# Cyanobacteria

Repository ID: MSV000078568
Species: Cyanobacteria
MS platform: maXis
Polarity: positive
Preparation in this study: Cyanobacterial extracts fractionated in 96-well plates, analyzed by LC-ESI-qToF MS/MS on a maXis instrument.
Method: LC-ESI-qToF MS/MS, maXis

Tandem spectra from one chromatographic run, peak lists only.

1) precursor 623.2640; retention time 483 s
536.2426 / 100.0
491.2068 / 78.7
537.2452 / 45.9
492.2106 / 37.0
477.2275 / 34.2
492.2470 / 30.3
478.2335 / 26.1
519.2392 / 21.6
479.2433 / 14.8
564.2280 / 14.3
518.2280 / 11.4
563.2291 / 10.0
501.2309 / 9.6
505.2216 / 9.0

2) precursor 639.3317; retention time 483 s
552.2747 / 100.0
579.2981 / 56.8
553.2792 / 45.8
479.2448 / 27.1
580.3026 / 26.3
480.2490 / 25.8
551.2651 / 20.6
565.2793 / 17.7
566.2825 / 17.6
537.2514 / 13.2
465.2282 / 12.8
581.3009 / 11.2
507.2784 / 10.9
554.2870 / 8.2

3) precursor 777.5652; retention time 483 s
498.3090 / 100.0
521.3071 / 91.0
497.3092 / 71.1
645.2259 / 55.8
171.0653 / 50.4
239.2351 / 45.9
667.2144 / 45.9
775.5111 / 45.9
535.4003 / 45.0
546.2002 / 45.0
337.2674 / 44.1
522.3252 / 43.2
226.9484 / 42.3
642.8122 / 42.3

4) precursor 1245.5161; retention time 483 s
623.2520 / 100.0
624.2505 / 45.2
625.2599 / 25.0
536.2339 / 13.4
564.8463 / 12.4
327.8983 / 9.7
666.6594 / 9.3
828.1364 / 9.3
621.2826 / 8.7
1127.7966 / 8.5
659.3585 / 8.3
886.4854 / 8.1
133.9856 / 7.9
240.8814 / 7.9

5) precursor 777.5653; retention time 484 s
497.3112 / 100.0
498.3149 / 44.8
226.9448 / 35.9
775.5474 / 33.8
521.3161 / 31.8
554.2227 / 27.6
469.2664 / 27.1
471.2915 / 27.1
770.8036 / 27.1
633.3221 / 26.5
564.6754 / 25.5
300.9896 / 23.9
419.2497 / 23.9
109.1086 / 23.4

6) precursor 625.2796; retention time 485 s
623.2480 / 100.0
538.2568 / 31.5
565.2428 / 27.6
521.2543 / 25.0
536.2416 / 21.6
467.2394 / 18.9
492.2128 / 17.2
466.2366 / 16.6
451.2152 / 16.1
537.2478 / 15.4
491.2105 / 14.7
465.2256 / 13.9
493.2595 / 13.7
566.2477 / 12.4

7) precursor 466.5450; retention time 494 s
458.2552 / 100.0
199.1225 / 88.1
211.0643 / 76.3
188.0497 / 69.5
365.1501 / 69.5
125.0176 / 67.8
179.0573 / 67.8
410.2051 / 66.1
312.9288 / 62.7
321.8582 / 62.7
128.9865 / 61.0
264.9586 / 61.0
402.1568 / 61.0
407.1761 / 61.0

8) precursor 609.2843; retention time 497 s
531.2432 / 100.0
591.2579 / 75.5
521.2415 / 70.9
559.2325 / 65.2
475.2079 / 64.5
515.2476 / 63.9
503.2446 / 61.3
592.2508 / 51.6
560.2353 / 49.0
532.2263 / 47.7
592.2835 / 44.5
486.2327 / 43.9
226.9536 / 43.2
477.2291 / 43.2

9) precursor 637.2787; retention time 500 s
491.2096 / 100.0
536.2431 / 96.8
537.2468 / 62.4
563.2250 / 35.2
492.2105 / 28.3
477.2295 / 27.8
502.2336 / 25.1
565.2750 / 17.8
538.2425 / 13.3
447.2511 / 12.9
478.2391 / 12.2
519.2339 / 12.2
503.2353 / 12.0
433.2365 / 11.5

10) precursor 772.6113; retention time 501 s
497.3053 / 100.0
521.3060 / 85.2
313.2740 / 50.4
498.3088 / 30.0
430.9095 / 25.2
337.2745 / 24.0
281.1401 / 23.6
310.8660 / 22.8
158.9617 / 21.2
311.0941 / 21.2
496.9487 / 20.4
243.0879 / 20.0
595.5259 / 20.0
331.2861 / 19.6

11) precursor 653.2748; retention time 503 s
552.2388 / 100.0
553.2408 / 73.4
579.2356 / 39.5
580.2228 / 36.5
283.2698 / 28.3
462.2044 / 26.2
226.9502 / 25.7
522.2180 / 25.7
619.3645 / 24.9
507.1969 / 24.0
554.2391 / 23.6
535.2371 / 22.7
651.2774 / 21.9
510.2063 / 21.5

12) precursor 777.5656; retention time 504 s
497.3083 / 100.0
521.3087 / 70.6
498.3134 / 44.5
313.2731 / 25.2
499.3131 / 16.0
243.0853 / 14.2
475.3292 / 11.0
337.2706 / 10.2
497.4153 / 9.4
522.3141 / 9.4
615.4987 / 8.8
338.2782 / 8.5
341.2693 / 8.0
476.3350 / 7.9

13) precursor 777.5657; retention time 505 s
497.3098 / 100.0
521.3099 / 56.0
498.3116 / 27.4
313.2739 / 22.6
522.3085 / 17.1
499.3151 / 13.5
239.2388 / 9.3
337.2792 / 8.4
226.9546 / 7.8
523.3293 / 7.5
775.5599 / 7.3
221.2292 / 6.4
441.2761 / 6.4
595.2212 / 6.2

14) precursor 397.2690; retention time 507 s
397.2632 / 100.0
337.2033 / 32.2
319.1936 / 22.9
395.2874 / 10.2
295.1953 / 10.0
338.2111 / 9.3
308.7228 / 6.8
219.8548 / 6.7
167.1115 / 6.5
311.2592 / 6.2
156.0363 / 6.1
170.9948 / 6.1
313.2000 / 5.9
356.2133 / 5.8

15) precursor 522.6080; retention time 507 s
251.0247 / 100.0
450.7259 / 69.6
270.3179 / 67.1
363.0962 / 64.6
195.0027 / 60.8
269.1207 / 59.5
373.4247 / 57.0
164.0697 / 55.7
429.2041 / 55.7
520.5923 / 55.7
247.0157 / 53.2
397.2599 / 50.6
511.1859 / 50.6
349.8205 / 48.1

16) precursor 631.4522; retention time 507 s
430.9149 / 100.0
597.8544 / 90.2
422.8998 / 86.9
629.3672 / 80.3
158.9692 / 77.0
609.1508 / 73.8
628.4540 / 73.8
491.2345 / 72.2
164.9809 / 70.5
350.2039 / 70.5
563.2258 / 70.5
211.0408 / 67.2
211.0611 / 67.2
429.4474 / 67.2

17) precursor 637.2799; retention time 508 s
565.2465 / 100.0
538.2570 / 83.6
451.2141 / 58.5
547.2390 / 49.3
521.2658 / 48.3
519.2428 / 48.0
563.2303 / 48.0
566.2414 / 47.5
466.2336 / 45.0
465.2305 / 43.5
522.2586 / 38.8
501.2275 / 38.3
537.2506 / 37.3
549.2189 / 36.1

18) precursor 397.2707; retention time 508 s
319.1953 / 100.0
337.2055 / 60.8
338.2084 / 43.2
320.1986 / 38.6
331.2122 / 24.8
339.2096 / 24.2
316.2368 / 20.6
159.0041 / 19.3
247.2093 / 19.0
356.9116 / 18.6
313.2711 / 18.3
245.2204 / 16.3
97.0255 / 15.4
311.0657 / 15.4

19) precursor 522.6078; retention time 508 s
111.0460 / 100.0
270.3207 / 63.7
90.0752 / 60.4
195.0135 / 60.4
434.7368 / 54.9
262.0481 / 52.7
323.9208 / 52.7
451.0632 / 52.7
390.3061 / 48.4
454.7558 / 48.4
496.7751 / 46.1
319.2065 / 45.1
398.8870 / 45.1
434.1935 / 44.0

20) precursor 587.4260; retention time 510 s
584.8765 / 100.0
566.5612 / 55.8
499.2532 / 52.6
568.5253 / 51.6
576.2557 / 49.5
394.2946 / 48.4
468.1902 / 48.4
585.4190 / 45.2
535.5371 / 44.2
268.1453 / 41.0
317.9255 / 37.9
544.1314 / 37.9
553.6927 / 37.9
569.4128 / 37.9

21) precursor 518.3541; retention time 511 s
515.3551 / 100.0
177.1108 / 77.6
395.2302 / 75.0
101.0311 / 69.7
516.3542 / 67.1
270.3184 / 65.8
111.0418 / 64.5
389.7640 / 64.5
510.2996 / 60.5
502.1963 / 59.2
483.8355 / 56.6
515.8613 / 53.9
516.8447 / 53.9
406.0725 / 48.7

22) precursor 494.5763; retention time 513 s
288.9232 / 100.0
397.2632 / 84.3
254.1494 / 78.6
340.0676 / 74.3
387.7589 / 72.8
177.1134 / 70.0
356.9304 / 70.0
420.1497 / 67.1
431.5274 / 67.1
242.2878 / 65.7
378.2498 / 62.9
411.1683 / 62.9
439.2373 / 62.9
423.2060 / 61.4

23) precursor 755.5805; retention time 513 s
313.2742 / 100.0
337.2726 / 79.2
575.5022 / 36.1
338.2728 / 26.0
314.2787 / 24.7
751.5306 / 16.4
426.3022 / 12.1
263.2356 / 11.8
739.5625 / 10.4
753.5331 / 10.4
469.2755 / 9.9
738.5565 / 9.6
136.1241 / 9.4
396.2724 / 9.4

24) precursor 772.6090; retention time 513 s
497.3087 / 100.0
313.2731 / 78.5
521.3101 / 58.3
337.2686 / 48.3
576.5051 / 24.7
314.2770 / 23.1
498.3091 / 19.4
239.2370 / 18.4
319.1943 / 17.0
185.0411 / 15.7
226.9480 / 14.9
566.8929 / 14.1
355.2220 / 13.9
559.7393 / 13.1

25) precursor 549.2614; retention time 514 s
521.2546 / 100.0
520.2138 / 56.3
546.3366 / 51.5
546.3715 / 49.5
468.2420 / 48.5
545.4041 / 46.6
446.1917 / 44.7
505.3315 / 44.7
263.1285 / 42.7
488.2091 / 41.7
518.3455 / 41.7
423.2351 / 40.8
439.2627 / 39.8
528.8310 / 39.8

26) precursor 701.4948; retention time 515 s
158.9632 / 100.0
226.9521 / 97.0
430.9147 / 92.5
379.2455 / 83.6
294.9478 / 70.1
449.1726 / 70.1
659.3829 / 70.1
440.1683 / 67.2
697.2934 / 64.2
431.9208 / 62.7
684.1103 / 59.7
272.2667 / 58.2
631.4354 / 56.7
655.4036 / 56.7

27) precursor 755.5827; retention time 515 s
313.2742 / 100.0
337.2736 / 44.0
314.2777 / 32.8
575.5046 / 19.2
576.5110 / 14.4
263.2392 / 11.3
353.2451 / 10.3
752.5364 / 9.1
338.2797 / 8.6
738.5422 / 8.5
245.2282 / 7.4
594.5139 / 6.6
753.5322 / 6.5
257.2432 / 6.4

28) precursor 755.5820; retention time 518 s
313.2753 / 100.0
337.2751 / 51.1
575.5010 / 40.5
314.2789 / 23.1
338.2757 / 17.4
576.5119 / 13.6
752.5320 / 11.8
737.5569 / 11.5
263.2402 / 10.9
738.5604 / 9.3
593.5086 / 9.1
161.1288 / 8.8
711.3793 / 8.1
577.5129 / 7.4

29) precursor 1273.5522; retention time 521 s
637.2657 / 100.0
638.2714 / 60.1
639.2786 / 15.1
777.5465 / 8.2
522.5927 / 7.8
234.9427 / 6.5
226.9569 / 6.1
498.3921 / 6.1
637.7269 / 5.9
456.3029 / 5.7
1087.6130 / 5.7
230.0882 / 5.5
379.9167 / 5.2
623.6753 / 5.2

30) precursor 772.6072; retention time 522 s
497.3100 / 100.0
337.2750 / 50.0
313.2770 / 45.9
521.3082 / 45.1
498.3076 / 20.8
337.1989 / 17.1
575.5067 / 17.0
217.0436 / 11.1
226.9559 / 10.4
239.2391 / 9.6
499.3287 / 9.6
314.2786 / 9.1
263.2330 / 8.5
615.4991 / 8.0

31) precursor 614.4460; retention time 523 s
447.3356 / 100.0
567.4726 / 74.0
611.9281 / 68.5
551.3262 / 65.8
349.1692 / 63.0
288.1730 / 61.7
297.2314 / 58.9
343.1350 / 58.9
371.1592 / 54.8
193.1315 / 53.5
282.0582 / 50.7
422.2409 / 50.7
461.3013 / 49.3
612.0216 / 49.3

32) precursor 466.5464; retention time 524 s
392.2778 / 100.0
438.8410 / 100.0
242.2864 / 93.4
437.1919 / 88.4
299.1758 / 86.7
399.2008 / 86.7
465.0134 / 86.7
243.2798 / 85.0
279.8000 / 80.0
270.3096 / 76.7
252.8788 / 73.4
340.3134 / 73.4
407.3240 / 73.4
425.2509 / 73.4

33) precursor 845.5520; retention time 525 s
777.5469 / 100.0
778.5521 / 33.3
779.5524 / 11.7
521.3044 / 11.1
497.3123 / 7.6
799.5234 / 6.9
498.3181 / 6.5
780.5649 / 6.3
842.8232 / 6.1
522.3104 / 6.0
437.1882 / 5.6
173.0432 / 5.5
375.2298 / 5.1
333.0773 / 5.0

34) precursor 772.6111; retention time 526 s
497.3085 / 100.0
521.3082 / 64.3
313.2740 / 29.3
337.2741 / 21.8
575.5041 / 12.2
522.3166 / 10.6
337.2070 / 10.3
239.2404 / 9.7
475.3262 / 9.6
145.0516 / 9.0
498.3106 / 8.7
499.3314 / 8.7
338.2718 / 8.1
319.1951 / 7.4

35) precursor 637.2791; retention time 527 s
635.2487 / 100.0
550.2564 / 39.0
501.2211 / 21.2
551.2588 / 17.7
548.2433 / 15.6
309.2775 / 15.5
503.2439 / 12.0
499.2178 / 11.7
492.2501 / 11.5
477.2197 / 11.4
500.2168 / 10.8
634.4282 / 9.3
563.2271 / 8.9
535.2314 / 8.8

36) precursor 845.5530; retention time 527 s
777.5470 / 100.0
778.5513 / 56.6
779.5424 / 12.4
780.5616 / 10.0
521.3119 / 8.9
601.4368 / 7.5
497.2981 / 7.2
235.1617 / 6.7
313.2730 / 6.4
498.3103 / 6.0
279.0984 / 5.8
799.5220 / 5.7
800.5220 / 5.7
809.4496 / 5.2

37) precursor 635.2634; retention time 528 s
500.2200 / 100.0
548.2422 / 76.2
550.2559 / 71.3
499.2135 / 63.6
504.2545 / 48.3
501.2275 / 47.1
536.2437 / 45.2
551.2633 / 41.0
430.9183 / 37.9
491.2453 / 37.9
309.2800 / 37.2
503.2421 / 35.6
505.2525 / 33.3
533.2249 / 28.0

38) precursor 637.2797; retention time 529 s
635.2497 / 100.0
550.2619 / 53.6
551.2618 / 40.4
500.2152 / 35.5
501.2186 / 33.7
548.2441 / 33.1
226.9523 / 30.6
634.2362 / 26.8
549.2426 / 25.7
491.2492 / 23.9
504.2445 / 21.6
546.2268 / 21.6
309.2800 / 19.3
544.1918 / 18.4

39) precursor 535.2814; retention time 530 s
533.2563 / 100.0
507.2762 / 85.9
447.2180 / 81.8
435.2518 / 55.6
508.2719 / 43.4
434.2455 / 40.6
433.2144 / 30.3
505.2541 / 28.1
463.2836 / 27.2
461.2764 / 24.1
448.2278 / 23.4
474.2404 / 22.5
506.2292 / 22.2
461.2236 / 21.2

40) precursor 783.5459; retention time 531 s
779.5537 / 100.0
780.5563 / 55.4
781.5518 / 31.7
498.3129 / 12.4
226.9566 / 12.1
118.1228 / 8.7
388.2729 / 8.7
129.0566 / 8.5
233.1464 / 8.3
337.2729 / 7.8
585.4593 / 7.8
778.5370 / 7.8
343.1647 / 7.7
239.2487 / 7.5

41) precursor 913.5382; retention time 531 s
777.5449 / 100.0
778.5522 / 59.6
313.2812 / 18.9
780.5552 / 16.5
575.4992 / 14.0
779.5464 / 12.4
497.3050 / 11.2
239.2387 / 10.5
685.4328 / 9.9
777.4022 / 9.9
909.6526 / 9.9
911.4738 / 9.7
521.3148 / 9.6
151.1183 / 9.2

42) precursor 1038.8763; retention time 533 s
313.2731 / 100.0
337.2725 / 83.1
575.5032 / 71.0
284.2946 / 50.1
263.2404 / 25.1
314.2747 / 21.1
226.9579 / 20.5
338.2765 / 19.7
992.5597 / 16.3
421.1319 / 15.7
576.5056 / 15.1
991.5653 / 13.3
286.3120 / 12.3
593.5117 / 12.3

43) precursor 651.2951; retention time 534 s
550.2584 / 100.0
551.2635 / 49.9
491.2446 / 38.1
552.2729 / 21.3
535.2346 / 20.7
564.2286 / 18.5
501.2253 / 18.3
492.2457 / 15.2
536.2376 / 12.2
563.2330 / 11.3
504.2153 / 9.5
505.2580 / 8.6
519.2375 / 8.3
577.2431 / 8.3

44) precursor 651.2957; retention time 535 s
550.2565 / 100.0
551.2583 / 30.8
535.2362 / 22.5
552.2607 / 20.9
491.2500 / 20.7
492.2482 / 14.6
501.2262 / 12.7
503.2242 / 9.5
563.2256 / 9.3
564.2330 / 8.4
529.2252 / 7.6
493.2506 / 6.8
536.2484 / 6.6
519.2297 / 6.2

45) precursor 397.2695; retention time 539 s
337.2058 / 100.0
319.1950 / 69.7
320.1973 / 44.9
295.1965 / 27.2
313.2782 / 26.4
338.2129 / 25.4
321.1998 / 16.8
313.2055 / 16.6
331.2128 / 16.2
128.9592 / 14.5
158.9974 / 14.5
317.7478 / 13.3
280.1463 / 12.3
337.9024 / 12.1

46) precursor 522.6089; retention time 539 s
520.5925 / 100.0
397.2589 / 75.7
270.3233 / 74.8
327.1337 / 50.4
134.9796 / 46.8
213.9613 / 45.0
494.3741 / 40.5
226.9442 / 39.6
477.2704 / 39.6
152.9827 / 37.8
277.2133 / 36.9
322.9724 / 36.9
288.8216 / 36.0
294.9439 / 34.2

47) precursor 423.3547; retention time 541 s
288.9275 / 100.0
420.8600 / 81.4
177.1611 / 71.4
183.0787 / 71.4
135.0538 / 67.1
284.1373 / 67.1
135.1185 / 62.8
421.2230 / 61.4
181.0249 / 60.0
408.2044 / 60.0
285.1410 / 57.1
397.2635 / 57.1
100.0117 / 55.7
259.1061 / 55.7

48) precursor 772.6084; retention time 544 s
497.3103 / 100.0
313.2750 / 46.2
521.3099 / 35.3
337.2741 / 28.9
498.3100 / 16.0
314.2788 / 13.0
263.2384 / 12.6
575.5054 / 11.7
338.2784 / 9.4
337.2142 / 8.1
576.5180 / 7.7
243.0862 / 7.4
186.8566 / 6.3
441.2747 / 6.2

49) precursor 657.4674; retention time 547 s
226.9685 / 100.0
328.2002 / 94.9
654.3057 / 93.2
456.8163 / 84.7
297.2553 / 79.7
640.8699 / 78.0
637.5597 / 76.3
184.8897 / 74.6
310.2768 / 72.9
314.8464 / 72.9
205.1024 / 71.2
481.2487 / 71.2
655.3265 / 67.8
275.1502 / 66.1

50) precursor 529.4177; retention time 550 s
191.0298 / 100.0
477.1964 / 100.0
250.8704 / 87.9
472.2670 / 84.5
111.0435 / 82.7
392.8730 / 81.0
227.9585 / 70.7
473.0630 / 70.7
135.0559 / 63.7
226.9472 / 63.7
101.0630 / 60.3
527.4249 / 60.3

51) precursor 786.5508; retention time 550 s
610.4963 / 100.0
753.0014 / 41.3
563.4654 / 38.4
387.1986 / 36.2
612.5016 / 36.2
753.5087 / 31.1
217.1982 / 30.0
769.5647 / 28.8
622.4662 / 28.2
552.8683 / 27.7
175.1459 / 27.1
368.2701 / 26.0
351.2092 / 24.9
552.4894 / 24.9

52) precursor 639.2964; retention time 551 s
552.2693 / 100.0
503.2423 / 77.5
535.2679 / 59.1
536.2745 / 56.8
621.2724 / 53.7
551.2578 / 49.9
451.2129 / 48.6
507.2688 / 38.1
466.2333 / 37.1
553.2751 / 35.3
465.2287 / 34.5
537.2589 / 34.5
580.2670 / 33.0
579.2581 / 29.4

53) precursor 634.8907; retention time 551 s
552.2689 / 100.0
535.2696 / 88.7
421.2412 / 66.7
465.2255 / 62.5
579.2584 / 60.0
362.9294 / 59.5
503.2448 / 59.0
466.2348 / 46.1
430.9133 / 44.1
593.2751 / 42.6
492.2060 / 42.0
595.2849 / 40.5
158.9646 / 39.0
226.9514 / 38.5

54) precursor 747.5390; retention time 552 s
469.2853 / 100.0
711.3774 / 94.0
709.3799 / 77.4
549.4980 / 75.0
275.0476 / 70.2
305.2430 / 67.9
745.4688 / 63.1
743.4930 / 55.9
524.3374 / 54.8
620.5715 / 54.8
262.9310 / 52.4
313.2663 / 51.2
470.2802 / 51.2
200.9571 / 50.0

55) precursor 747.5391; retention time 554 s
385.2446 / 100.0
469.2788 / 70.4
320.2953 / 61.1
713.4431 / 60.2
598.3312 / 50.0
344.2087 / 49.1
523.3239 / 48.1
556.2715 / 47.2
158.9693 / 46.3
745.4848 / 46.3
214.1597 / 42.6
606.5654 / 42.6
339.2981 / 41.7
355.1926 / 39.8

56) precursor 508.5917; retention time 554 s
210.1169 / 100.0
284.2953 / 87.3
262.1420 / 77.8
184.8833 / 76.2
353.2116 / 76.2
483.6916 / 76.2
474.8185 / 73.0
194.9999 / 71.4
255.0515 / 69.8
435.8791 / 68.3
256.2955 / 66.7
459.2100 / 66.7
256.2688 / 65.1
161.0255 / 63.5

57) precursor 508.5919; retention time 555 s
270.3167 / 100.0
284.2877 / 85.4
256.2637 / 67.7
502.6918 / 59.4
297.7979 / 56.3
243.1717 / 55.2
163.1509 / 54.1
285.3100 / 53.1
471.8055 / 52.1
397.2599 / 51.0
485.3953 / 48.9
487.3832 / 47.9
242.2975 / 45.8
340.3553 / 45.8

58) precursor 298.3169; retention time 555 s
256.2652 / 100.0
257.2689 / 33.5
189.0115 / 5.9
91.9184 / 4.6
175.8105 / 4.2
206.8445 / 3.9
182.1861 / 3.8
256.2031 / 3.8
219.1002 / 3.8
214.9203 / 3.7
216.1355 / 3.7
255.1913 / 3.7
258.2818 / 3.7
96.0774 / 3.2

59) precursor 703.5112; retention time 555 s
566.8887 / 100.0
701.4807 / 73.2
362.9280 / 72.2
226.9503 / 63.9
287.2484 / 58.8
166.0509 / 52.6
252.1237 / 50.5
285.2689 / 50.5
430.9184 / 48.5
659.3831 / 48.5
312.3062 / 47.4
651.5024 / 46.4
170.0905 / 45.4
485.1499 / 44.3

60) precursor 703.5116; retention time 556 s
226.9560 / 100.0
566.8810 / 61.8
498.8871 / 52.9
701.4807 / 44.1
373.9095 / 42.6
158.9632 / 40.4
285.2556 / 38.2
430.9096 / 36.8
133.0910 / 36.0
338.3496 / 36.0
562.4317 / 36.0
323.1484 / 35.3
699.5708 / 33.8
196.0628 / 33.1

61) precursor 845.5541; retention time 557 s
777.5488 / 100.0
778.5502 / 53.4
811.4714 / 14.1
780.5826 / 13.7
585.4523 / 13.5
349.2366 / 13.2
799.5482 / 13.0
812.4667 / 12.6
146.9743 / 11.3
199.1508 / 11.3
165.0934 / 10.0
145.0723 / 9.5
254.0421 / 9.5
497.3181 / 9.5

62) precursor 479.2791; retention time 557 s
477.1672 / 100.0
242.2883 / 87.5
257.2106 / 83.9
262.2999 / 80.4
454.7142 / 80.4
159.0998 / 78.6
109.1190 / 76.8
270.3168 / 76.8
361.2976 / 76.8
476.2115 / 75.0
472.2596 / 67.9
368.7256 / 62.5

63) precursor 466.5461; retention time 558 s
427.3947 / 100.0
325.2225 / 94.6
123.1204 / 81.1
428.3944 / 81.1
330.9060 / 79.7
441.2502 / 74.3
233.2284 / 70.3
127.0706 / 63.5
270.2839 / 59.5
368.3969 / 59.5
407.1802 / 59.5
107.0874 / 58.1
136.1150 / 58.1
242.2790 / 58.1

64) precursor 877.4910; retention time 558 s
583.2504 / 100.0
621.2243 / 42.9
443.2797 / 22.7
264.9489 / 21.9
242.9204 / 21.5
451.2414 / 21.5
651.4871 / 21.1
840.5041 / 21.1
475.2520 / 20.2
805.6038 / 20.2
602.8954 / 19.4
833.4688 / 18.6
721.4534 / 18.2
586.2609 / 17.8

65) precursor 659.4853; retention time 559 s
657.4604 / 100.0
592.8167 / 32.7
598.3989 / 31.5
200.9489 / 27.3
370.7358 / 26.7
555.6752 / 26.7
184.8843 / 26.1
306.9177 / 26.1
649.3199 / 26.1
402.8033 / 25.5
538.2021 / 25.5
242.8924 / 24.9
175.0725 / 24.2
456.8547 / 24.2

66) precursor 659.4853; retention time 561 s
657.3554 / 100.0
244.1311 / 62.8
285.2493 / 61.9
657.4047 / 58.1
657.4562 / 58.1
455.3417 / 51.4
374.9330 / 49.5
375.2004 / 48.6
631.7698 / 47.6
612.3365 / 46.7
656.2100 / 46.7
311.2834 / 44.8
185.8893 / 43.8
431.3664 / 42.9

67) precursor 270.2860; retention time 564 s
192.1925 / 100.0
179.0040 / 63.7
226.2317 / 57.6
163.1534 / 56.1
268.2693 / 56.1
235.2901 / 53.0

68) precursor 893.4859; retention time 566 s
583.2529 / 100.0
875.4583 / 59.1
584.2534 / 55.8
270.9864 / 38.5
847.4196 / 37.3
655.2728 / 36.0
286.9849 / 24.3
765.3806 / 24.3
808.3982 / 24.3
876.4635 / 23.9
387.0329 / 21.5
725.3572 / 21.0
766.3870 / 20.8
457.1177 / 19.6

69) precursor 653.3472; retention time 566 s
653.3375 / 100.0
566.2866 / 34.1
479.2430 / 16.9
547.2656 / 12.2
593.3085 / 12.1
620.9119 / 10.9
579.2918 / 10.7
430.9217 / 10.5
506.2711 / 10.5
565.2308 / 10.3
594.3193 / 10.3
501.2513 / 9.8
551.2607 / 9.7
507.2786 / 9.5

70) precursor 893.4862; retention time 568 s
583.2547 / 100.0
270.9859 / 68.5
875.4546 / 57.7
847.4226 / 37.9
655.2747 / 33.1
795.3908 / 32.8
807.3923 / 31.4
876.4543 / 30.9
711.3320 / 30.3
877.4540 / 28.5
627.4562 / 27.7
767.3861 / 27.6
584.2612 / 25.8
765.3854 / 21.7

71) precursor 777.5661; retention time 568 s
497.3097 / 100.0
521.3062 / 93.9
602.5335 / 67.8
282.2802 / 50.7
264.2702 / 36.4
585.5275 / 34.1
300.2972 / 31.8
475.3275 / 30.7
584.5146 / 30.3
226.9517 / 29.6
145.0491 / 27.7
522.3043 / 26.5
313.2766 / 23.5
498.3188 / 23.1

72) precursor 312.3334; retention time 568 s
188.9102 / 100.0
277.1475 / 92.3
295.1904 / 86.5
257.1402 / 84.6
250.8992 / 80.8
158.1949 / 78.8
109.9728 / 76.9
169.0540 / 76.9
310.1507 / 67.3
310.3118 / 48.1

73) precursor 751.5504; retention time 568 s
747.5145 / 100.0
748.5258 / 66.7
313.2782 / 47.4
469.2880 / 42.2
749.5049 / 41.0
709.3772 / 38.6
710.3920 / 34.5
747.8420 / 28.9
748.9839 / 22.5
470.3018 / 21.7
159.1122 / 20.9
470.2709 / 20.9
158.9641 / 19.7
711.3857 / 19.7

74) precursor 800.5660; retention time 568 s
624.5174 / 100.0
494.5637 / 29.8
625.5162 / 24.8
606.5151 / 12.3
523.3226 / 11.9
266.1843 / 10.6
624.6031 / 10.6
632.2719 / 10.6
391.2938 / 10.0
226.9459 / 9.8
623.4059 / 9.8
182.9657 / 9.6
642.4730 / 9.6
717.5089 / 9.6

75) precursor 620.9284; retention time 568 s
618.4329 / 100.0
601.5085 / 94.7
522.5961 / 89.3
282.9021 / 66.6
216.9230 / 65.3
171.1040 / 64.0
421.2399 / 64.0
526.5046 / 64.0
551.8077 / 61.3
311.2590 / 58.7
336.3283 / 58.7
211.2402 / 57.3
487.3303 / 56.0
283.2258 / 54.7

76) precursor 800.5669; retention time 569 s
624.5146 / 100.0
625.5209 / 68.0
626.5192 / 38.5
226.9497 / 17.5
574.3124 / 16.2
494.5625 / 13.9
575.3183 / 12.2
666.5366 / 11.0
523.3364 / 10.2
756.5394 / 10.0
398.2852 / 9.6
783.5499 / 9.6
521.3063 / 9.3
516.3269 / 9.1

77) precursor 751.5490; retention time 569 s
313.2757 / 100.0
747.5163 / 94.0
469.2666 / 57.3
507.3988 / 57.3
748.5187 / 46.7
709.3866 / 46.0
710.3769 / 44.7
749.5243 / 42.7
263.2318 / 39.3
149.1337 / 37.3
541.3179 / 36.0
326.8859 / 34.0
426.2081 / 34.0
135.1163 / 33.4

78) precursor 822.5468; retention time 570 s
804.5204 / 100.0
806.5298 / 71.9
751.5329 / 62.9
785.5619 / 59.5
388.2845 / 58.4
576.4093 / 57.3
473.9514 / 56.2
540.8875 / 56.2
752.5392 / 55.1
158.9641 / 53.9
324.2256 / 52.8
579.3510 / 48.3
470.2722 / 47.2
524.9077 / 47.2

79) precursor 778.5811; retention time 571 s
602.5358 / 100.0
282.2786 / 28.5
603.5395 / 26.7
584.5273 / 21.6
497.3060 / 20.7
300.2911 / 14.8
604.5388 / 12.4
566.5132 / 12.2
264.2679 / 10.7
585.5299 / 7.3
265.2529 / 7.1
283.2818 / 7.1
522.3153 / 7.0
521.3121 / 6.9

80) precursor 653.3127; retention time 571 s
552.2715 / 100.0
535.2693 / 60.1
551.2584 / 54.6
503.2391 / 49.7
465.2271 / 47.4
580.2590 / 39.2
562.2551 / 37.9
451.2089 / 35.8
466.2361 / 35.1
620.9149 / 31.4
508.2821 / 30.9
553.2754 / 30.4
579.2573 / 29.1
509.2816 / 28.4

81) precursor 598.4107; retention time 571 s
595.9216 / 100.0
313.2770 / 97.9
582.5278 / 79.6
595.3702 / 64.5
280.2697 / 60.2
595.9672 / 58.1
562.3457 / 55.9
596.4286 / 55.9
563.3323 / 54.9
216.9258 / 52.7
587.9117 / 51.6
339.2834 / 49.5
188.1017 / 48.4
205.2390 / 47.3

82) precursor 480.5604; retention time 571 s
256.3110 / 100.0
270.3163 / 98.0
212.0329 / 94.0
351.6832 / 90.0
477.2619 / 90.0
369.1453 / 86.0
402.2680 / 84.0
279.9533 / 78.0
439.3166 / 78.0
230.0363 / 76.0
284.3316 / 74.0
243.2893 / 72.0
478.2274 / 72.0
420.2150 / 70.0

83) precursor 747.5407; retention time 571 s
200.9551 / 100.0
430.9035 / 82.0
711.3758 / 77.0
469.2773 / 61.0
266.8662 / 53.0
285.2517 / 53.0
537.1682 / 53.0
226.9683 / 51.0
105.0686 / 48.0
269.1660 / 47.0
429.2900 / 46.0
472.9465 / 46.0
519.3104 / 46.0
716.4692 / 46.0

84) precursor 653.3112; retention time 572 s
311.2976 / 100.0
553.2747 / 77.7
465.2270 / 75.6
535.2701 / 75.6
503.2422 / 66.0
407.2172 / 65.4
579.2590 / 63.3
552.2736 / 57.5
452.2129 / 51.1
177.1124 / 41.5
635.2883 / 37.2
451.2122 / 36.7
504.2504 / 35.7
651.3592 / 35.7

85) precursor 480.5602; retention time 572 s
312.1616 / 100.0
344.2414 / 98.2
197.0723 / 96.5
436.4768 / 92.9
166.0917 / 91.1
475.7070 / 89.3
278.8956 / 87.5
303.7466 / 83.9
381.3248 / 82.1
242.2816 / 80.4
302.1465 / 80.4
461.3223 / 78.6
186.8672 / 75.0
228.2708 / 71.4

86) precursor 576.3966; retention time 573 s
573.9133 / 100.0
573.3962 / 68.2
574.3987 / 48.5
565.8926 / 46.2
574.5302 / 45.5
266.1675 / 39.4
439.7625 / 38.6
287.1735 / 37.9
254.1396 / 36.4
144.0766 / 34.1
439.1535 / 34.1
306.9032 / 33.3
573.4414 / 33.3
553.3595 / 32.6

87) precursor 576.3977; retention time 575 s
573.8980 / 100.0
100.0772 / 78.5
277.2164 / 65.4
574.3259 / 61.9
574.8947 / 61.9
573.8265 / 59.5
356.9072 / 57.1
468.4175 / 55.9
114.0579 / 54.7
282.3184 / 54.7
308.7254 / 52.4
532.5427 / 52.4
565.3972 / 52.4
573.4496 / 52.4

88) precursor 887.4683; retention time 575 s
875.4489 / 100.0
577.2343 / 95.1
583.2526 / 89.5
765.3746 / 79.0
669.2820 / 76.6
767.3608 / 75.3
807.3918 / 64.8
655.2702 / 56.8
766.3826 / 54.9
749.3488 / 46.9
387.0300 / 46.3
800.4029 / 46.3
619.2053 / 45.1
829.3998 / 44.4

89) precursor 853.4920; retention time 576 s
611.4642 / 100.0
836.4651 / 84.3
627.4533 / 77.0
835.4558 / 71.4
609.4473 / 68.5
837.4697 / 56.3
315.1928 / 53.1
628.4665 / 42.3
839.4718 / 37.3
389.2358 / 29.4
610.4469 / 28.9
353.2726 / 27.4
371.2165 / 24.5
838.4766 / 23.9

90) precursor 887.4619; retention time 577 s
767.3660 / 100.0
583.2559 / 83.3
875.4600 / 76.5
270.9838 / 72.6
847.4189 / 67.6
577.2297 / 60.9
655.2728 / 48.0
887.4573 / 46.4
243.0036 / 45.8
835.4233 / 45.2
578.2357 / 41.3
829.4092 / 41.3
637.2256 / 38.0
385.2434 / 36.9

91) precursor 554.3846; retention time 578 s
551.8994 / 100.0
551.3561 / 99.0
543.3903 / 89.1
543.8795 / 85.1
551.2637 / 53.5
551.8271 / 51.5
292.2336 / 50.5
107.0852 / 49.5
517.4169 / 47.5
534.5497 / 47.5
551.3222 / 47.5
551.6251 / 47.5
417.2376 / 46.5
493.2513 / 44.5
